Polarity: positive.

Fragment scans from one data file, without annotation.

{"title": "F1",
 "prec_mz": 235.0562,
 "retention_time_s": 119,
 "peakList": [[79.022, 100], [116.005, 91], [196.050, 78]]}

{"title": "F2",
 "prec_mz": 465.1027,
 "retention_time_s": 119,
 "peakList": [[465.103, 100]]}

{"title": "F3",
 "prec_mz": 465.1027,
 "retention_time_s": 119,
 "peakList": [[303.050, 100], [465.103, 4]]}

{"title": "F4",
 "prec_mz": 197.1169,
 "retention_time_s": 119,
 "peakList": [[197.117, 100]]}

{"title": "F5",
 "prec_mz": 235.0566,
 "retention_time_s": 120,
 "peakList": [[79.022, 34], [107.000, 15], [116.005, 100], [125.011, 14], [133.102, 16], [134.979, 15], [152.989, 14], [161.096, 12], [196.049, 48], [205.055, 13]]}

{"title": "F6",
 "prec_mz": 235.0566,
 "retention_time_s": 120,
 "peakList": [[79.022, 35], [92.029, 26], [116.005, 100], [125.011, 18], [133.101, 16], [134.979, 13], [175.076, 57], [187.076, 20], [196.050, 62], [205.055, 21]]}

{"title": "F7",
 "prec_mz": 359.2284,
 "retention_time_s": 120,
 "peakList": [[218.175, 23], [359.228, 100]]}

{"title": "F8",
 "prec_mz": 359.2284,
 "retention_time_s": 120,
 "peakList": [[86.097, 100], [246.144, 28], [359.229, 30]]}

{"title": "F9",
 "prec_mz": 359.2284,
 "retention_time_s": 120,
 "peakList": [[86.097, 100], [92.026, 62], [228.134, 24], [359.229, 24]]}

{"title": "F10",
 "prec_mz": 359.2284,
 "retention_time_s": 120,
 "peakList": [[86.097, 100]]}

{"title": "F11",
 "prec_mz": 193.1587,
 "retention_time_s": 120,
 "peakList": [[175.148, 21], [193.159, 100]]}

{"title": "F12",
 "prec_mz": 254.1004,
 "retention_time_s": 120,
 "peakList": [[253.093, 4], [254.100, 100]]}

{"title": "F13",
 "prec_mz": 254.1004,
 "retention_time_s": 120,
 "peakList": [[92.029, 43], [98.976, 54], [99.081, 47], [116.986, 43], [158.996, 59], [176.990, 58], [193.159, 41], [195.000, 46], [215.093, 100], [224.100, 51]]}

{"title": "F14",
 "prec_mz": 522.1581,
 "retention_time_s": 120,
 "peakList": [[99.080, 46], [185.964, 54], [191.953, 100], [209.965, 48], [300.101, 41], [324.102, 56], [408.120, 70], [426.132, 97], [444.144, 51]]}

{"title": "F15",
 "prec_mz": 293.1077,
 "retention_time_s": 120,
 "peakList": [[175.148, 8], [193.159, 36], [194.162, 6], [211.169, 16], [229.180, 6], [293.108, 100]]}

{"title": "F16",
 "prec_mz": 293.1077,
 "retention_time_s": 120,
 "peakList": [[79.022, 47], [92.030, 23], [158.996, 27], [177.007, 35], [195.000, 25], [215.094, 62], [237.010, 18], [254.101, 100]]}

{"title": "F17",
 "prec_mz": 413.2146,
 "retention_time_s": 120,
 "peakList": [[92.028, 3], [413.214, 100]]}

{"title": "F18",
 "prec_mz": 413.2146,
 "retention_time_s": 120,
 "peakList": [[413.214, 100]]}

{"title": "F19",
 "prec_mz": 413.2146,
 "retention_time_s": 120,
 "peakList": [[92.029, 11], [413.214, 100]]}

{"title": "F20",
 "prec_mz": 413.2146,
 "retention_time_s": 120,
 "peakList": [[413.216, 100]]}

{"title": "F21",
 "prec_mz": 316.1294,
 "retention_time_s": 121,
 "peakList": [[316.129, 100]]}

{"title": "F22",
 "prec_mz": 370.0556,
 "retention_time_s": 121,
 "peakList": [[355.091, 72], [370.056, 100]]}

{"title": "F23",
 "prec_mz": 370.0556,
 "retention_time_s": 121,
 "peakList": [[262.032, 100], [292.042, 64]]}

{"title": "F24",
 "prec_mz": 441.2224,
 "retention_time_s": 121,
 "peakList": [[92.030, 77], [357.178, 100]]}

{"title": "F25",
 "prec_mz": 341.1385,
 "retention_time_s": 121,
 "peakList": [[341.139, 100]]}

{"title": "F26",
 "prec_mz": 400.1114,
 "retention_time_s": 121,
 "peakList": [[211.169, 16], [229.180, 6], [235.096, 6], [293.108, 100], [294.106, 12], [391.233, 33], [392.236, 5], [400.111, 34]]}

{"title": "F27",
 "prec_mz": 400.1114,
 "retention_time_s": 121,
 "peakList": [[137.060, 100], [195.000, 82], [237.010, 72]]}

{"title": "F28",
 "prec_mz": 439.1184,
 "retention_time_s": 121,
 "peakList": [[229.180, 18], [235.096, 17], [391.233, 100], [392.236, 15], [400.111, 100], [401.113, 17], [408.098, 36], [409.098, 10], [434.275, 16], [439.118, 77]]}

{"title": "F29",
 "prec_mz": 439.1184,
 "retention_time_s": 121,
 "peakList": [[92.027, 72], [137.060, 100], [176.990, 63], [195.000, 58], [237.010, 57], [271.071, 39]]}

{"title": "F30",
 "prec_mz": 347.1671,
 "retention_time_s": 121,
 "peakList": [[92.028, 24], [347.168, 100]]}

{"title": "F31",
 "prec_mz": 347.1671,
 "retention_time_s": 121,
 "peakList": [[79.021, 44], [92.026, 42], [347.166, 100]]}

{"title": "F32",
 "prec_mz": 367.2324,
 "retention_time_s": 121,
 "peakList": [[367.232, 100]]}

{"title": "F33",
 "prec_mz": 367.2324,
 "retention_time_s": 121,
 "peakList": [[95.086, 99], [169.159, 100]]}

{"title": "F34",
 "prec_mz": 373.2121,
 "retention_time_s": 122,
 "peakList": [[373.212, 100]]}

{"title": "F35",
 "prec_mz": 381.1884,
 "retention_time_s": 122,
 "peakList": [[381.188, 100]]}

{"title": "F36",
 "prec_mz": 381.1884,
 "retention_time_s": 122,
 "peakList": [[60.056, 43], [92.029, 57], [129.103, 40], [155.082, 48], [278.150, 100]]}

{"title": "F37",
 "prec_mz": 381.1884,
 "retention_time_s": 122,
 "peakList": [[60.056, 43], [155.082, 60], [246.124, 41], [278.150, 100]]}

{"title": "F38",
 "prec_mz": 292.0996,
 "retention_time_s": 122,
 "peakList": [[273.606, 16], [292.100, 100]]}

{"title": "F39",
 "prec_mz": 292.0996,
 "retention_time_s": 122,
 "peakList": [[79.022, 38], [153.091, 16], [176.990, 17], [177.007, 17], [195.000, 26], [214.086, 100], [223.091, 42], [237.010, 16], [253.093, 51], [262.097, 18]]}

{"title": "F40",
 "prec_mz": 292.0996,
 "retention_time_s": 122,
 "peakList": [[79.022, 66], [92.029, 18], [98.975, 18], [101.003, 25], [158.997, 25], [177.007, 19], [205.080, 20], [214.086, 100], [223.091, 62], [253.092, 63]]}

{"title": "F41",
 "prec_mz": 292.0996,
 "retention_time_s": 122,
 "peakList": [[79.022, 92], [92.027, 34], [101.003, 34], [158.997, 31], [177.007, 29], [191.143, 35], [214.086, 73], [223.091, 77], [253.092, 100], [262.098, 35]]}

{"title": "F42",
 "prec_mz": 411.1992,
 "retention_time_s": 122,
 "peakList": [[92.029, 11], [411.199, 100]]}

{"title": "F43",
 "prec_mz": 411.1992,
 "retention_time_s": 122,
 "peakList": [[92.027, 15], [411.199, 100]]}

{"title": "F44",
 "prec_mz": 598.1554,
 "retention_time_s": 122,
 "peakList": [[292.100, 100], [411.199, 43], [412.205, 6], [520.141, 17], [521.148, 9], [598.156, 30]]}

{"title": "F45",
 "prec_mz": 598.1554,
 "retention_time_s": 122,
 "peakList": [[92.028, 88], [191.954, 95], [311.997, 100], [520.139, 70]]}

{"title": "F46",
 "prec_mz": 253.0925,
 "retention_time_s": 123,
 "peakList": [[253.092, 100]]}

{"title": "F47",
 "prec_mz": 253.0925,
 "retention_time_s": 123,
 "peakList": [[79.022, 81], [192.961, 46], [205.080, 47], [214.086, 100]]}

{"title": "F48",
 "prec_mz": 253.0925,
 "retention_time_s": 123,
 "peakList": [[92.026, 100], [192.962, 69]]}

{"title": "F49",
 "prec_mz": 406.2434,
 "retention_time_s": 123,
 "peakList": [[273.606, 50], [406.244, 100]]}

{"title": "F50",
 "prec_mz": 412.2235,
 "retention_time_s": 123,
 "peakList": [[177.055, 45], [412.223, 100]]}

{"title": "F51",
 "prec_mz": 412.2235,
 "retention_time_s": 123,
 "peakList": [[177.055, 29], [412.224, 100]]}

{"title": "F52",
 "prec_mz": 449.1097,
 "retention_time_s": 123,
 "peakList": [[449.110, 100]]}

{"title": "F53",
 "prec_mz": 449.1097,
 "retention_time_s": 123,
 "peakList": [[234.990, 100], [317.067, 85], [449.110, 45]]}

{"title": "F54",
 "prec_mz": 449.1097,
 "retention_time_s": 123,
 "peakList": [[234.991, 79], [287.055, 100], [317.069, 99]]}

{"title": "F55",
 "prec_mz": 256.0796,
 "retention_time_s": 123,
 "peakList": [[217.073, 11], [237.586, 8], [256.080, 100]]}

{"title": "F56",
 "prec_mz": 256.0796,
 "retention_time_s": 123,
 "peakList": [[55.055, 27], [79.022, 16], [83.086, 14], [133.959, 100], [149.954, 15], [151.970, 34], [177.949, 37], [195.960, 88], [217.073, 36], [249.028, 12]]}

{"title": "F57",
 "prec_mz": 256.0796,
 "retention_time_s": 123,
 "peakList": [[55.055, 18], [79.022, 15], [92.026, 11], [133.959, 100], [149.954, 22], [151.970, 31], [177.949, 33], [195.960, 86], [196.957, 15], [217.072, 21]]}

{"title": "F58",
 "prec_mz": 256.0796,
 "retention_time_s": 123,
 "peakList": [[79.022, 13], [92.028, 11], [133.959, 100], [149.954, 21], [150.951, 7], [151.970, 30], [167.965, 13], [177.949, 31], [195.960, 73], [196.957, 12]]}

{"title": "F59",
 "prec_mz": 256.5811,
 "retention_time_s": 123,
 "peakList": [[217.073, 54], [237.586, 38], [256.581, 100]]}

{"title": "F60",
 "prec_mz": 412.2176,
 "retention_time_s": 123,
 "peakList": [[79.022, 100]]}
